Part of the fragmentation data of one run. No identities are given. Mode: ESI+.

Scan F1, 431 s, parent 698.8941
mass,RelativeIntensity
361.0489,656
390.9479,241
432.7731,152
500.1510,207
550.1060,202
625.1716,166
635.1057,164
638.1790,140
641.0536,147
653.1934,403
654.2004,156
655.3575,225
661.3127,168
679.2722,1000
680.0121,162
680.2420,614
681.3341,394
682.2331,243

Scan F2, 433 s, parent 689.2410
mass,RelativeIntensity
304.9586,146
350.9425,199
383.0897,155
387.9308,158
488.9229,194
507.0930,149
570.0580,195
571.9943,147
588.0223,157
599.1414,158
617.0648,147
635.0914,314
646.3088,167
653.2125,170
657.1475,172
670.2269,299
671.1353,1000
672.1982,275

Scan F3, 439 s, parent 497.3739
mass,RelativeIntensity
190.9503,320
322.9287,516
332.9676,575
341.0393,298
341.9604,355
346.9054,645
350.9472,219
368.9604,406
415.9396,831
434.9831,1000
435.9290,280
453.0344,341
454.0744,264
478.2372,719
478.9775,542
479.1476,349
479.9231,347
481.0053,266

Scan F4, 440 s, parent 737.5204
mass,RelativeIntensity
379.0108,215
395.1209,369
396.0533,290
412.0504,464
429.0277,1000
430.0799,285
455.1783,248
475.0954,347
591.2534,819
599.1469,231
618.1071,236
654.1663,280
655.0878,297
692.2631,237
703.3953,297
718.2605,445
719.3599,884
720.4410,252

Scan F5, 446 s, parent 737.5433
mass,RelativeIntensity
305.1078,240
429.0466,1000
429.9854,362
491.9978,219
519.1049,229
551.0864,247
553.0461,323
591.2805,874
592.2892,627
608.1459,216
655.2097,553
676.1987,459
705.6156,266
718.2786,667
719.0306,237
719.3105,240
720.3743,243
721.2372,725

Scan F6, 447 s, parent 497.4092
mass,RelativeIntensity
302.8810,77
308.8840,82
322.9343,138
324.9591,83
326.9337,61
341.0072,154
342.9045,1000
355.8661,62
415.8659,63
452.1602,69
452.8907,83
453.1410,55
455.0840,58
469.0690,66
471.1730,56
477.9291,93
478.1806,229
478.9727,217

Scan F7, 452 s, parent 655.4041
mass,RelativeIntensity
281.7729,179
284.1492,100
364.9101,285
390.9035,140
391.0438,103
418.8868,153
420.0156,105
438.9318,132
491.0269,125
492.1125,105
528.9119,117
571.7723,131
611.2606,453
612.2322,132
619.1946,103
636.2409,281
637.2350,1000
638.1752,355

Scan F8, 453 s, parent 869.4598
mass,RelativeIntensity
459.8133,498
557.1631,422
563.0969,949
579.1176,526
604.0300,595
691.2570,603
732.5208,410
787.2339,480
794.2314,503
823.2787,471
824.2838,488
825.3834,666
832.2350,495
833.9225,417
850.0184,688
850.3904,1000
851.3389,696
852.1907,663

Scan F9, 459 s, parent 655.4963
mass,RelativeIntensity
231.1155,235
305.0400,226
306.9283,236
318.7413,312
333.8199,301
344.8658,242
472.3040,268
543.0327,326
553.1154,298
574.9780,313
609.0773,400
611.1672,817
620.0977,250
621.2898,394
636.1495,655
637.1723,1000
638.1614,749
639.1425,270

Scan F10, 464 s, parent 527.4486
mass,RelativeIntensity
269.0335,70
290.7840,81
291.0662,64
312.9038,70
327.0842,139
353.0093,85
354.0503,71
370.9626,89
438.9253,92
447.9937,109
482.1570,71
483.0351,1000
483.9365,163
484.1425,89
485.0135,214
509.0164,527
510.9623,75
511.1736,68

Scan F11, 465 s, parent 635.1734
mass,RelativeIntensity
221.1082,508
342.9906,479
432.5284,330
434.9909,426
442.0220,419
465.9652,411
504.4297,346
505.0224,380
514.9971,318
517.0837,300
533.2511,570
549.9280,303
591.9940,830
598.1453,459
616.1928,1000
616.9512,385
617.1895,341
619.1770,442

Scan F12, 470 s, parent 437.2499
mass,RelativeIntensity
202.8961,93
259.0529,84
291.0217,118
297.1471,241
302.9446,525
303.1288,94
303.9263,101
362.9131,270
373.8343,153
388.8971,172
406.8972,80
407.0864,405
407.9605,172
418.1745,334
418.8529,1000
419.0484,913
419.8891,381
420.1046,261

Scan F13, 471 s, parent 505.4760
mass,RelativeIntensity
249.0536,28
268.9725,104
287.0132,35
315.1044,39
315.9406,36
331.1010,38
332.9022,72
425.0538,50
443.0263,319
443.2667,30
444.0670,189
458.9845,40
460.9484,36
468.9848,147
486.5400,51
487.0327,1000
487.4304,53
487.9744,214

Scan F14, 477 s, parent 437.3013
mass,RelativeIntensity
207.0219,1000
221.9894,163
237.0531,276
239.0532,344
259.0215,257
262.1154,279
273.0874,456
273.9283,500
297.8032,322
311.9585,170
323.2718,607
389.7887,257
418.0529,151
418.3982,381
418.9528,770
419.0706,241
419.8041,125
420.9594,304

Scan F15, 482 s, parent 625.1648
mass,RelativeIntensity
312.9602,1000
313.9703,118
333.0576,81
333.9808,51
335.0448,178
336.0656,42
348.9764,32
418.9759,99
423.9597,21
426.9869,23
469.9822,22
564.0197,21
569.8038,43
580.1481,37
581.0975,26
604.9143,24
606.1508,41
607.2432,100

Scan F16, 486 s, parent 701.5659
mass,RelativeIntensity
314.9731,128
332.9930,157
465.0390,165
501.0700,214
511.0869,375
512.1024,127
529.0428,247
619.1996,137
621.2419,106
637.2083,555
638.2183,163
639.2568,131
647.1717,195
657.2567,344
665.1840,544
666.1364,225
683.1725,1000
684.0968,185

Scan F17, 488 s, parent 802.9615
mass,RelativeIntensity
253.0217,105
312.9922,214
436.9466,144
467.0068,97
473.0624,100
490.9990,155
492.9733,116
503.9600,97
511.0747,1000
512.0753,284
513.1045,926
514.1841,160
765.2104,96
783.3121,361
784.3361,313
784.7421,99
785.2312,129
786.2061,101

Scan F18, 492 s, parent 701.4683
mass,RelativeIntensity
465.0294,145
511.0141,180
603.2374,129
619.1447,124
620.1983,186
637.0936,352
638.2411,156
639.2067,153
647.2141,226
648.3006,131
657.1815,137
664.2222,126
665.1348,1000
666.1974,410
683.1843,970
683.7981,159
684.2146,447
685.2087,157

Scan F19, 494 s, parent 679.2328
mass,RelativeIntensity
288.8957,678
312.9135,596
350.9387,1000
384.6942,536
479.1514,537
525.1183,897
561.0232,561
563.9597,529
629.1662,740
633.1993,550
635.2621,810
643.0980,543
647.2783,601
659.1286,603
660.2099,886
661.1478,888
662.0304,603
662.3131,626

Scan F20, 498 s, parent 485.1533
mass,RelativeIntensity
298.9637,84
308.9684,138
326.9151,120
333.0240,83
333.8030,81
352.9410,138
370.8923,106
403.9430,1000
404.9597,333
405.8768,102
423.1018,519
424.0186,193
439.0147,93
441.0902,276
464.9813,366
465.4017,91
467.0333,823
467.9715,93

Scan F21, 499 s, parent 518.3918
mass,RelativeIntensity
183.9138,254
210.8961,190
222.9515,287
272.0146,151
301.0876,223
306.9895,847
307.7425,201
308.1108,144
322.8659,265
342.8655,141
358.3343,139
424.9595,152
454.9593,163
482.0287,256
498.2719,248
499.1497,448
500.1179,1000
501.0591,293

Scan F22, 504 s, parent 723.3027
mass,RelativeIntensity
479.0739,49
486.9938,111
505.0998,53
523.0737,234
524.1580,44
525.1465,44
529.1710,54
549.1198,101
567.0830,165
568.0946,50
635.2193,91
679.1672,1000
680.1785,283
681.2120,125
704.0853,47
705.2194,318
706.1810,201
707.2241,38

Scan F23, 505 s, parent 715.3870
mass,RelativeIntensity
272.9655,817
290.9518,547
291.9174,170
406.9619,1000
407.9168,201
419.8989,211
424.9124,167
525.0569,237
525.9811,164
636.2601,170
653.2342,228
678.1991,161
679.0982,224
696.1958,161
697.0723,279
697.2723,234
698.1030,304
698.2867,234

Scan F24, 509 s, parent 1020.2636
mass,RelativeIntensity
525.9969,90
527.0129,27
580.0515,35
581.0764,31
612.1334,119
613.1306,50
634.1958,32
666.2131,207
667.1578,60
696.4296,69
697.3662,51
698.1843,1000
698.4098,96
699.1004,342
699.3177,33
988.0062,42
988.2266,24
989.1353,23

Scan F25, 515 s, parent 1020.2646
mass,RelativeIntensity
437.9963,30
526.0179,54
527.0930,20
580.0778,56
612.1541,112
613.1210,25
634.1676,47
635.2330,21
654.2048,23
666.2056,186
667.1885,47
696.4103,105
697.3824,82
698.1611,1000
698.4709,84
699.1039,245
987.7593,21
988.0358,20

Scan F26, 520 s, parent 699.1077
mass,RelativeIntensity
373.8406,368
378.8997,373
391.0058,514
525.9221,770
611.9670,562
613.1714,419
635.1082,384
654.1071,398
663.1301,449
664.2773,445
665.2278,376
666.1447,722
667.2137,378
668.0461,371
679.1745,714
680.1216,463
681.2396,1000
682.1649,548

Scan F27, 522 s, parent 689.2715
mass,RelativeIntensity
334.9250,295
366.9269,527
367.9500,254
368.8470,259
398.9227,688
400.0252,321
536.2196,260
565.7714,259
574.1326,252
584.5176,320
627.2844,243
629.3790,521
645.3035,488
652.1514,279
654.1541,403
670.1735,308
671.2289,1000
672.1527,426

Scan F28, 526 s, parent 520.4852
mass,RelativeIntensity
183.9448,1000
184.9482,88
477.1277,28
500.9128,22
501.2329,22
502.1223,807
503.1126,213

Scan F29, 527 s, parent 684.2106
mass,RelativeIntensity
395.0180,263
455.0247,514
466.1184,300
489.0420,293
526.1163,306
603.1169,354
621.1298,391
623.3172,449
639.2075,344
646.2750,362
648.9700,368
649.2048,707
651.0677,274
651.4146,357
664.2055,548
665.0886,513
666.2872,372
667.1982,1000

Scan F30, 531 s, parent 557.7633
mass,RelativeIntensity
185.0613,111
194.9575,115
279.0111,110
283.1331,135
387.0464,120
401.0916,119
409.1542,171
415.1552,115
423.1490,222
424.1744,111
445.0720,120
473.1959,190
503.3312,355
504.3438,102
521.3176,1000
522.3104,511
539.3527,980
540.2927,442

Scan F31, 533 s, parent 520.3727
mass,RelativeIntensity
183.9440,330
436.9732,35
438.0471,35
474.1082,25
485.0052,30
501.2412,23
502.1691,1000
503.1714,309
504.3477,20

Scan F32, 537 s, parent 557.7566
mass,RelativeIntensity
272.9108,226
291.0130,324
344.9636,1000
360.9749,193
417.1304,251
468.8968,215
475.2092,198
494.8973,343
510.2448,207
515.0832,860
519.8546,217
521.3721,325
526.0420,329
529.9592,217
538.0957,853
539.2068,316
540.0153,232
540.9871,278

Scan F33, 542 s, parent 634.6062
mass,RelativeIntensity
452.9150,185
477.0908,151
496.9424,541
497.9052,317
498.9229,469
509.0162,178
510.0206,179
521.0112,157
546.1560,708
547.1490,772
548.0906,381
573.1077,163
589.2336,156
590.1412,708
591.1450,1000
592.0519,219
615.2922,411
617.1818,208

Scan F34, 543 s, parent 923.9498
mass,RelativeIntensity
590.2555,39
625.3583,412
626.3221,161
627.3342,37
631.4789,206
632.3853,137
633.3386,256
634.0980,1000
643.2437,26
656.1819,35
842.3683,29
903.4071,47
904.2434,20
904.5055,22
905.4576,123
906.5295,86

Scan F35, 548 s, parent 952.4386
mass,RelativeIntensity
520.9860,51
522.9918,152
523.9708,49
551.0687,42
573.1219,40
614.1814,35
615.0927,49
616.1635,68
617.1573,183
618.1542,67
645.1973,37
657.3643,109
658.2353,1000
659.1790,653
660.1686,322
661.1497,645
662.1524,254
663.1508,97

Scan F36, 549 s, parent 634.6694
mass,RelativeIntensity
336.9713,1000
337.9773,148
454.8701,185
493.0015,285
496.9180,128
498.9149,660
505.0226,191
518.9845,158
523.0345,247
546.1921,142
547.1845,193
548.1172,633
590.1117,149
591.0623,302
592.1647,379
593.0443,171
615.2009,280
617.1312,157

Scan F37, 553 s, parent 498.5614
mass,RelativeIntensity
236.0417,87
480.1593,1000
480.3748,113
481.1410,350
482.2133,35

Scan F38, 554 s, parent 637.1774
mass,RelativeIntensity
312.9512,319
345.8756,485
347.9305,339
348.9256,528
493.0516,358
500.9018,516
523.0812,343
539.0399,290
549.0672,313
550.1367,399
556.0944,367
592.2092,442
593.0947,751
594.1984,1000
595.2037,615
617.2499,389
619.1417,507
620.0918,346

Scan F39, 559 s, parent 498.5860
mass,RelativeIntensity
235.9681,41
313.0761,30
346.9366,22
358.3053,22
407.0534,25
416.9572,33
479.1896,167
480.1501,1000
481.2359,309
482.2377,91

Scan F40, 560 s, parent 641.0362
mass,RelativeIntensity
312.9680,353
328.9278,173
329.8934,216
344.9307,220
346.9200,260
347.8724,325
348.9375,1000
350.8986,604
551.1694,221
553.2981,169
559.0521,187
595.1974,615
596.2325,539
597.1472,283
607.2583,213
621.1821,739
622.3014,407
623.2436,476

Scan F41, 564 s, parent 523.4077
mass,RelativeIntensity
183.9791,52
269.0146,82
270.0157,26
312.9975,149
313.9942,28
417.0877,21
435.0531,25
461.0467,68
477.0002,26
479.0631,1000
480.0497,312
481.0553,80
504.1933,59
505.0675,376
506.0304,105

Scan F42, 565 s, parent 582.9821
mass,RelativeIntensity
258.9456,413
272.9933,900
273.8860,316
290.8881,721
291.8345,302
292.0919,406
296.8972,281
407.1473,267
409.0674,386
410.0218,291
414.8991,303
500.3495,297
501.4289,323
519.9283,452
546.9587,311
563.1414,620
564.0261,446
565.2551,1000

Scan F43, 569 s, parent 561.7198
mass,RelativeIntensity
307.1672,191
405.2039,163
413.1449,222
417.2101,280
419.2701,266
431.1952,575
432.1904,228
433.2148,319
435.1799,145
445.2281,335
446.2313,139
449.2025,343
450.1458,136
507.3109,175
525.3345,1000
526.3312,407
543.3500,824
544.3551,393

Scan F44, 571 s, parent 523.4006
mass,RelativeIntensity
252.8016,44
268.9908,130
312.9500,122
313.9708,26
348.9119,31
432.9792,26
434.1031,28
435.1156,37
461.0375,37
461.9886,35
479.0392,1000
480.0422,322
481.1064,219
486.9696,44
504.1277,37
505.1063,254
506.1686,86
507.1414,96

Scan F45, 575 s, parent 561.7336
mass,RelativeIntensity
177.0220,149
333.0220,155
392.9427,126
413.2170,120
431.2338,184
431.9388,119
433.2039,140
444.1468,127
447.0688,151
503.0333,185
525.1318,153
525.4346,201
526.2569,121
542.8018,198
543.1672,1000
544.0444,254
544.3894,218
545.1664,180

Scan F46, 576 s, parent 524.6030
mass,RelativeIntensity
184.0058,129
268.9908,197
312.9508,337
349.0142,107
398.9283,114
442.9529,121
443.9349,110
477.0887,105
479.0826,806
480.0140,307
481.0245,1000
481.1495,180
482.0129,337
504.1934,95
505.1049,717
505.3256,272
506.1378,375
507.0297,931

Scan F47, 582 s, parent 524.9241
mass,RelativeIntensity
268.9547,164
379.1060,139
404.1470,157
447.0014,116
449.0217,104
461.0831,204
471.0911,133
478.9910,237
480.0194,196
481.0614,1000
481.8934,108
482.0430,116
489.1391,152
504.9981,155
505.2426,176
506.0182,162
507.0808,491
508.1592,151

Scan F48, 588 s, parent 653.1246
mass,RelativeIntensity
356.9199,288
386.9612,263
389.0059,289
454.3345,268
495.0673,462
517.0853,292
519.2328,417
523.1700,444
541.0987,349
569.1323,302
589.1425,413
589.3069,345
607.1701,549
619.1885,285
633.1840,1000
634.1885,578
635.2758,347
636.1771,341

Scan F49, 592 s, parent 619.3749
mass,RelativeIntensity
268.9305,157
312.9880,461
314.0087,161
328.9514,476
349.0497,174
364.9946,836
443.1026,124
505.1199,129
523.1019,147
557.1397,398
558.1387,221
575.1868,772
576.1471,170
583.0542,123
600.1517,190
601.1812,1000
602.1902,279
603.2059,225

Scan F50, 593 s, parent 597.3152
mass,RelativeIntensity
272.9780,249
291.0602,210
306.9229,198
343.0283,282
486.9826,109
505.0150,113
517.1875,96
533.1104,135
534.1313,132
543.0201,159
551.1309,382
552.1344,125
561.1240,1000
562.1262,498
578.1107,162
579.1131,753
580.1371,332
595.2693,173

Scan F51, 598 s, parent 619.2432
mass,RelativeIntensity
290.9720,193
312.9661,374
328.9081,222
348.9664,156
365.0557,150
365.9872,229
523.1241,205
529.0477,239
557.1625,380
573.2611,333
574.1676,308
575.1584,1000
576.1350,149
599.3126,215
600.0851,171
601.1469,782
602.1995,251
603.1749,125

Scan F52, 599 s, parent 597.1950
mass,RelativeIntensity
272.9955,141
307.0103,151
342.9823,127
423.0694,127
533.1692,225
534.1152,146
543.1127,292
551.1322,473
552.0535,123
559.0490,200
560.0425,145
561.0928,1000
562.1368,350
577.0364,214
578.1061,237
579.1276,852
580.1213,210
595.3132,337

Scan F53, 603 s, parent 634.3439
mass,RelativeIntensity
290.9598,240
304.8722,99
314.0457,121
325.0010,165
366.9901,192
487.1190,277
516.8969,103
577.2764,100
581.2312,156
589.0375,306
590.1798,118
597.1110,155
601.1725,141
614.1779,109
615.1575,570
616.1118,113
617.2391,1000
618.2352,285

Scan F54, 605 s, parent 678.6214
mass,RelativeIntensity
306.9973,398
308.0488,394
323.0138,387
335.0232,455
405.0779,339
469.0428,323
551.0461,754
562.1034,1000
579.1096,381
579.9985,662
580.2039,754
595.0017,468
633.0794,525
633.2960,295
634.3066,411
659.2443,632
660.3116,382
661.2941,803

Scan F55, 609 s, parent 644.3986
mass,RelativeIntensity
233.8708,264
314.9935,226
331.0427,234
349.0090,299
459.0345,1000
482.2572,268
500.0926,209
544.0361,217
560.9617,403
561.2416,262
601.1680,450
613.0841,215
624.1906,272
625.2291,676
626.1678,688
627.1464,378
627.4357,292
628.2286,249

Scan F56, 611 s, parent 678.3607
mass,RelativeIntensity
323.0168,584
432.8073,374
457.9796,506
479.1503,485
525.2434,360
551.1498,370
553.1057,554
563.0796,378
597.0577,432
617.1581,492
631.2850,358
633.0152,367
643.3778,524
646.0569,615
658.3408,374
659.1589,907
660.1533,668
661.2950,1000

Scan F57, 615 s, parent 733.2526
mass,RelativeIntensity
292.9468,69
308.9601,64
425.0237,94
522.0221,109
585.0575,70
637.1136,67
654.2476,67
659.2643,93
669.1096,79
670.2727,74
672.2903,101
697.2789,102
698.2371,71
699.2214,88
713.2790,184
714.3484,171
715.3779,1000
716.3745,472

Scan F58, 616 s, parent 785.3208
mass,RelativeIntensity
250.2413,324
458.9757,344
573.0687,300
609.2334,419
659.6794,326
669.1581,306
721.2822,371
739.3400,298
749.2686,427
751.2084,287
765.3067,1000
766.2449,569
766.4805,421
767.1700,638
767.3832,477
767.5935,337
768.2399,304
768.5139,333

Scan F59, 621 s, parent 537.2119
mass,RelativeIntensity
301.0408,81
326.9943,82
341.0313,93
345.0504,536
461.0593,93
489.0172,127
491.0823,139
493.0624,1000
494.1099,277
495.1441,95
499.0009,104
504.9878,106
507.1017,84
516.7743,75
517.1061,679
518.1155,340
518.4153,81
519.1157,90

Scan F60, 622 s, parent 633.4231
mass,RelativeIntensity
263.9879,244
290.9062,242
360.9665,391
531.2095,264
533.0797,312
534.7922,383
535.1521,990
551.0592,1000
552.2403,666
552.9379,473
553.3416,579
571.0982,268
583.1819,316
589.2683,251
597.2552,515
614.2604,304
615.2635,914
616.1739,422

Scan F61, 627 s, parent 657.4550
mass,RelativeIntensity
312.8913,43
330.9388,34
335.0662,707
336.0638,84
344.9916,1000
345.9570,163
431.1330,54
446.9575,52
526.1775,38
543.0405,52
599.1937,36
613.1475,34
620.2083,37
625.3237,40
639.3123,101
639.4790,55
640.2671,72
641.2948,57

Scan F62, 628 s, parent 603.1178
mass,RelativeIntensity
313.0407,358
339.0709,227
366.9349,114
383.0842,415
515.2582,293
516.1809,137
541.0961,214
542.1217,118
557.1989,269
559.1770,900
560.2308,310
565.1846,125
567.2114,109
575.1814,157
583.1980,1000
584.2278,415
585.1946,793
586.2251,233

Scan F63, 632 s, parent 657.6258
mass,RelativeIntensity
335.0104,378
336.0568,112
344.9822,1000
345.9823,181
347.0660,72
415.8923,54
456.0791,58
459.0803,76
507.0939,68
543.2014,104
579.0887,65
595.1541,59
599.1615,89
623.1824,60
638.1508,120
639.2408,166
640.3508,83
641.2459,192

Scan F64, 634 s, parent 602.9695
mass,RelativeIntensity
272.9879,51
311.0991,76
312.9293,140
338.9545,57
468.9966,49
513.1451,62
515.1660,102
557.2192,149
558.1786,66
559.1423,307
560.2234,53
565.2371,49
567.1794,54
576.1166,48
583.2108,1000
584.2589,282
585.1636,494
586.1469,85

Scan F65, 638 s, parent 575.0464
mass,RelativeIntensity
240.9747,110
284.9318,86
312.9581,110
334.9872,59
487.1721,441
488.0987,187
513.1000,173
514.0679,79
529.0621,247
530.1846,76
531.1923,1000
532.1313,324
533.0425,58
539.3812,67
555.1772,354
556.2196,118
557.1045,318
558.1981,68

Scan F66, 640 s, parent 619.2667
mass,RelativeIntensity
312.9322,216
329.0127,119
349.0177,354
366.1534,144
436.9622,443
437.9582,177
557.0888,322
558.1546,167
575.1835,347
577.1772,115
583.2466,178
584.2714,150
599.2275,901
599.7344,131
600.2047,1000
601.1467,661
602.1142,148
603.1188,117

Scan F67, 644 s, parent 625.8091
mass,RelativeIntensity
231.9718,24
273.0075,35
290.9372,23
312.9538,1000
313.9980,154
330.9526,21
334.9865,441
335.9689,56
344.8972,23
535.1396,55
545.1057,70
563.1978,29
581.1631,34
607.2673,52
609.1719,20

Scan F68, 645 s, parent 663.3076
mass,RelativeIntensity
277.0810,303
334.9903,362
396.9905,277
495.0939,255
523.4296,304
564.8441,224
581.0330,457
582.1204,397
583.2184,294
599.0924,320
607.2942,291
617.0953,350
617.3695,226
627.3454,222
643.0779,285
643.3513,289
644.2280,404
645.2430,1000

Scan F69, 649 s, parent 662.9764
mass,RelativeIntensity
273.0047,470
273.9254,195
291.0148,884
291.7356,354
544.5483,176
545.0864,445
562.7177,185
563.1260,1000
563.4443,220
564.1609,785
580.3875,359
580.7170,592
581.1138,571
581.4154,325
581.7070,369
582.1693,158
582.4706,189
583.0532,183

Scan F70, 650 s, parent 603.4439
mass,RelativeIntensity
269.0223,117
312.9578,625
314.0107,75
348.9887,209
349.9990,65
365.0509,69
515.1703,411
516.1879,144
541.1372,239
542.1694,99
559.1927,1000
560.1970,276
561.1918,43
567.1313,57
583.2397,37
585.1032,230
585.3418,51
586.1528,72

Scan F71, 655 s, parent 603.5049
mass,RelativeIntensity
268.9908,187
312.9723,658
313.9974,135
348.9792,223
349.9990,54
365.0374,77
515.1792,515
516.1672,166
541.1803,275
542.1436,70
559.1770,1000
560.1615,310
561.1797,55
567.1993,69
583.2488,143
584.2333,64
585.1692,281
586.1019,130

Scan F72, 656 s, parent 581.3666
mass,RelativeIntensity
203.0123,121
273.0385,468
274.0710,76
291.0397,416
292.0627,67
327.0735,84
499.1024,88
501.1420,113
517.2091,167
527.1401,111
535.1671,259
536.1350,83
545.1553,1000
546.1130,312
563.1035,921
563.3049,108
563.5446,84
564.0734,225

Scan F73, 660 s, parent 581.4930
mass,RelativeIntensity
202.9886,84
273.0013,338
273.9808,53
290.9662,220
291.3229,135
292.0386,116
326.9977,90
501.0972,93
517.1348,98
527.1025,54
528.1572,57
535.1168,238
536.1870,148
545.1354,913
546.0879,270
563.1240,1000
563.7324,103
564.1335,325

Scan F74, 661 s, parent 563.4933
mass,RelativeIntensity
272.9803,69
327.0641,68
350.9426,34
369.0163,33
475.0700,38
500.1656,67
501.0932,115
502.1572,110
517.1445,137
518.0977,70
519.0640,47
527.1396,202
528.1340,83
535.1277,272
536.2538,75
544.4924,53
545.0891,1000
546.1019,403

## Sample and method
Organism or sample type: Fungi
MS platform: amaZon X
Preparation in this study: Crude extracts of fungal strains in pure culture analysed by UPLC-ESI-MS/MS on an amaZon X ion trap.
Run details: method: UPLC-ESI-MS/MS, amaZon X; setting: root endosphere isolate; material: crude extract of pure fungal culture
Study: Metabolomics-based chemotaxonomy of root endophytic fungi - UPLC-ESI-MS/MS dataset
